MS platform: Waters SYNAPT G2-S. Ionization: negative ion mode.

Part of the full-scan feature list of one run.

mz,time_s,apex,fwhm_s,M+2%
227.129,163,5.2e3,5,-
293.016,163,3.5e3,8,-
216.909,163,3.1e3,18,-
129.055,163,2.7e3,4,-
365.085,163,1.5e3,5,-
609.184,163,1.5e3,4,-
363.161,163,8.4e2,4,-
262.112,163,4.9e2,5,-
132.081,163,4.8e2,5,-
259.064,163,3.9e2,8,-
254.856,163,3.3e2,10,-
374.139,164,4.4e3,6,-
371.135,164,4.1e3,5,-
404.195,164,2.3e3,10,-
477.177,164,1.6e3,6,-
164.071,164,1.2e3,6,-
231.124,164,1.1e3,5,-
187.097,164,1.1e3,10,-
362.163,164,9.2e2,6,-
204.067,164,8.9e2,7,-
358.098,164,7.9e2,5,-
289.076,164,7.3e2,6,-
383.010,164,6.9e2,16,-
247.839,164,5.0e2,23,-
357.119,164,4.9e2,5,-
502.163,164,3.5e2,8,-
329.124,164,3.5e2,4,-
113.024,165,5.7e3,5,-
488.160,165,3.5e3,4,-
418.208,165,3.2e3,6,-
320.118,165,2.8e3,5,-
385.114,165,2.5e3,6,-
162.023,165,1.1e3,5,-
359.115,165,9.5e2,5,-
447.225,165,5.5e2,9,-
264.124,165,5.1e2,7,-
461.241,165,4.4e2,24,-
282.134,165,3.5e2,11,-
302.031,167,3.7e3,4,-
341.124,167,2.2e3,5,-
